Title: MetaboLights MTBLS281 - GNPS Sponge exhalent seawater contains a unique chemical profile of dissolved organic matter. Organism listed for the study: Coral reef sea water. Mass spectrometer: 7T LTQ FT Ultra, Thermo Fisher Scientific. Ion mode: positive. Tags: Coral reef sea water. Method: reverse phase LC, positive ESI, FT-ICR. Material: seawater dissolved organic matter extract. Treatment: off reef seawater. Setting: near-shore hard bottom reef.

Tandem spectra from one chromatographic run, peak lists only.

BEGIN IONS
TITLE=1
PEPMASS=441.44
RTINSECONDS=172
282.229 4
359.244 5
379.128 6
380.318 5
381.090 6
382.344 4
395.062 12
396.007 9
397.110 15
398.076 6
405.196 13
406.109 8
423.138 100
424.131 47
432.253 6
END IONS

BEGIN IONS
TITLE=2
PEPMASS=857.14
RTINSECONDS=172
466.302 9
531.854 11
582.049 10
594.765 14
605.817 18
611.230 10
627.237 11
635.665 18
645.642 11
653.359 14
660.655 8
668.934 11
670.815 11
679.114 10
693.280 10
707.517 13
710.354 10
732.648 11
768.172 19
775.073 8
777.078 20
779.189 15
781.449 8
788.015 8
789.093 9
794.409 8
795.269 10
812.308 8
813.217 18
815.402 8
820.252 12
821.106 22
822.436 8
838.016 57
839.273 100
847.984 12
END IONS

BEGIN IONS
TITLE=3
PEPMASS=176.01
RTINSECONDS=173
109.044 5
116.068 4
120.007 5
127.069 19
130.061 27
131.137 6
132.022 5
134.006 6
144.034 100
148.030 23
156.881 6
157.976 59
158.903 25
166.959 8
END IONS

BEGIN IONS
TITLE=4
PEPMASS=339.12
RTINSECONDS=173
277.081 8
278.111 4
279.049 5
293.017 12
294.101 5
295.080 13
302.995 6
303.977 4
320.141 6
321.062 100
322.082 21
END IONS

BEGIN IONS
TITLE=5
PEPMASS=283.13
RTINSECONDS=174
221.047 14
223.052 8
236.104 5
237.012 14
238.117 4
239.022 10
247.201 6
253.035 4
254.987 5
264.166 17
265.133 100
266.080 13
END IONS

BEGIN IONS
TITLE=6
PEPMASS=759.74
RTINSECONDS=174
281.095 8
298.164 7
342.030 5
369.207 7
389.080 6
417.182 5
444.914 5
451.460 6
454.152 8
464.265 5
504.197 9
564.974 5
597.079 5
626.219 5
629.850 8
634.983 6
637.765 5
644.662 5
649.686 9
659.723 8
661.723 6
669.525 13
681.026 7
688.268 7
692.911 5
699.806 5
704.940 9
715.150 10
716.139 26
724.309 7
728.211 9
738.120 11
741.018 100
741.593 36
742.218 28
743.028 12
END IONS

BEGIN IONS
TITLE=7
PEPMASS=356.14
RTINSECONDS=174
292.051 5
294.020 5
295.196 4
296.083 5
310.044 11
311.155 5
312.151 9
320.105 10
337.187 12
338.061 100
339.083 23
END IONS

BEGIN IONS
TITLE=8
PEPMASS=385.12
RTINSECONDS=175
184.099 11
321.067 4
323.082 6
325.158 6
339.057 9
341.175 14
342.234 5
349.136 18
350.155 4
367.031 100
368.054 18
END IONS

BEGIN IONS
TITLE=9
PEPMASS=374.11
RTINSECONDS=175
310.153 4
310.986 4
312.133 7
313.289 5
314.172 4
327.980 9
329.156 13
330.052 12
338.051 12
339.100 6
355.075 29
356.133 100
357.076 24
END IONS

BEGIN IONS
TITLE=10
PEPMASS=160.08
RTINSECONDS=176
73.988 7
85.941 5
98.057 9
102.112 6
110.096 5
114.006 15
114.956 6
116.005 7
117.916 8
127.987 12
132.063 42
141.901 100
143.002 8
145.126 5
151.107 7
END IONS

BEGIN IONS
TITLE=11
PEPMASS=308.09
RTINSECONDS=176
166.106 6
202.027 5
218.053 4
219.968 5
234.066 7
244.179 4
245.038 4
246.159 14
247.130 8
248.083 10
261.123 4
262.082 19
263.123 12
264.114 23
265.075 4
272.082 14
279.075 4
280.103 6
289.090 50
290.109 100
291.087 28
END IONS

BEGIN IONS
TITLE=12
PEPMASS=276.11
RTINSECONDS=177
184.019 7
202.016 7
204.060 5
212.014 8
216.005 9
217.139 10
218.049 8
230.018 30
231.088 10
232.074 19
233.165 5
240.224 7
241.090 4
248.031 13
257.252 5
258.072 100
259.058 20
267.119 6
END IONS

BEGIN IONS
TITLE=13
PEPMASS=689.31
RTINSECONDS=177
224.219 7
313.331 8
317.997 4
406.387 4
428.258 6
467.134 5
471.349 4
476.147 5
494.172 5
497.243 5
508.295 5
522.912 5
524.386 9
529.226 4
536.264 9
555.600 9
557.224 4
566.345 6
573.209 5
589.995 9
601.317 12
627.373 21
635.334 6
636.007 6
643.130 10
644.947 16
646.387 5
649.674 15
652.851 27
653.948 5
670.388 9
671.182 100
672.120 21
680.175 12
END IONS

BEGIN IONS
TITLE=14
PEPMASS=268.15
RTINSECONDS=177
178.189 5
182.005 4
194.170 12
206.129 8
208.100 34
209.125 4
222.126 16
223.087 5
224.110 11
232.064 9
240.180 8
250.110 100
251.001 11
259.227 5
END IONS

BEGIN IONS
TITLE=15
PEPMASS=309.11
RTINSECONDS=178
246.060 5
247.070 8
248.063 6
249.071 4
250.181 4
262.041 6
263.090 11
264.040 11
265.141 12
272.999 9
281.091 5
290.122 35
291.071 100
292.065 14
END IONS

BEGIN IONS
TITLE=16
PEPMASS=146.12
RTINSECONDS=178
84.900 5
85.985 8
99.952 100
104.048 7
118.100 13
127.861 69
129.076 19
137.160 4
END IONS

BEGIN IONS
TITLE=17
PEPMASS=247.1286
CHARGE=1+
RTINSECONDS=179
71.897 11
117.963 63
183.963 6
185.095 5
186.109 5
201.024 10
202.106 6
203.043 21
204.158 5
210.942 7
212.058 5
219.053 13
228.125 5
229.116 100
230.029 50
232.103 5
238.178 7
END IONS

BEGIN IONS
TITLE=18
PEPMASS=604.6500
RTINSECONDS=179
488.423 6
489.112 7
502.233 7
506.002 4
522.398 4
524.177 5
525.920 9
540.008 10
542.020 11
543.179 9
549.872 4
550.864 7
558.190 14
559.155 10
560.200 29
561.062 22
567.886 10
569.093 17
572.828 7
573.455 8
586.070 100
587.039 96
588.256 7
END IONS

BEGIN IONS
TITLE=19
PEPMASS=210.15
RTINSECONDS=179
84.007 4
110.018 6
124.161 4
135.954 6
149.996 42
152.049 7
164.048 19
165.177 5
166.107 11
168.121 12
182.130 17
192.010 100
193.162 15
201.813 5
END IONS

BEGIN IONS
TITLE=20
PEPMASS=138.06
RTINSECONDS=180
59.045 6
68.992 5
82.011 8
84.086 16
95.089 6
96.029 39
96.990 31
109.993 21
110.929 11
119.869 100
121.021 46
END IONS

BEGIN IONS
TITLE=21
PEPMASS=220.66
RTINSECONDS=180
133.054 4
158.208 5
160.051 5
161.036 4
161.969 6
162.974 4
174.037 12
174.992 13
176.054 16
177.059 16
178.105 8
179.045 11
191.035 4
192.058 11
193.106 11
202.003 71
202.988 100
204.064 13
211.092 4
211.842 7
END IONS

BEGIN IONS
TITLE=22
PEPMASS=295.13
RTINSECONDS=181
233.046 6
234.040 7
249.108 11
250.199 9
251.097 12
259.038 8
267.157 4
276.161 19
277.018 100
278.031 15
END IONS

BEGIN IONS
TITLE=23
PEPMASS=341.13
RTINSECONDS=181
279.110 6
281.093 5
295.100 13
296.115 4
297.090 11
305.074 7
322.138 14
323.038 100
324.102 18
END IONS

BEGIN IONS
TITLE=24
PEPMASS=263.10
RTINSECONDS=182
120.017 4
132.022 5
146.948 12
147.964 35
158.055 5
171.916 5
175.951 12
190.034 6
191.111 7
192.055 5
199.123 6
200.087 14
201.020 8
202.052 9
203.113 10
204.100 10
205.016 4
216.105 10
217.014 14
218.066 21
219.102 24
220.081 6
221.055 6
227.217 7
228.145 5
234.164 4
235.072 12
244.121 28
245.077 100
246.077 44
253.917 4
END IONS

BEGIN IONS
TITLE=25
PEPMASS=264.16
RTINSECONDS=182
134.011 8
144.011 7
162.020 12
172.004 4
190.076 8
200.038 7
202.088 9
204.023 10
206.238 5
218.012 27
218.926 8
220.055 24
228.042 9
236.089 8
246.082 100
247.126 19
END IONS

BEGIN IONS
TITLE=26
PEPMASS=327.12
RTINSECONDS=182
265.096 7
266.139 7
267.044 7
281.094 19
282.131 8
283.082 13
291.096 13
292.143 5
308.198 15
309.078 100
310.101 17
END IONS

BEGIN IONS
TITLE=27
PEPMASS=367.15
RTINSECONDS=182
229.017 14
247.058 26
271.091 8
304.121 5
305.082 9
306.171 6
307.098 4
308.151 5
320.143 6
321.080 16
322.173 12
323.104 12
330.066 4
331.133 16
331.994 6
339.077 4
348.089 32
349.108 100
350.083 29
END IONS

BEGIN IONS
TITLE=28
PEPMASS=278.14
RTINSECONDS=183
204.014 5
216.064 7
218.146 10
220.045 4
232.040 17
233.215 7
234.153 15
242.094 11
250.070 12
260.119 100
261.022 15
END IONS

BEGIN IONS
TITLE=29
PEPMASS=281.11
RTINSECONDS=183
122.126 6
123.066 6
164.070 6
192.144 5
194.020 9
209.131 5
219.115 6
220.041 5
221.062 7
234.103 5
235.112 18
236.071 6
237.075 23
245.139 9
253.117 6
262.115 20
263.109 100
264.051 14
END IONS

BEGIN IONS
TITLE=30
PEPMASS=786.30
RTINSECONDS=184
239.237 4
312.372 11
324.088 12
367.240 7
372.259 4
394.115 8
399.980 5
404.105 24
414.176 6
420.370 4
424.868 5
438.501 4
449.351 13
454.117 6
493.336 6
505.307 8
507.306 6
538.068 19
539.917 5
542.799 6
588.061 6
608.275 9
670.264 5
681.973 7
714.290 16
724.118 10
732.405 8
736.453 13
742.216 39
746.253 5
750.053 12
750.923 11
754.846 7
768.056 100
768.955 20
776.841 6
END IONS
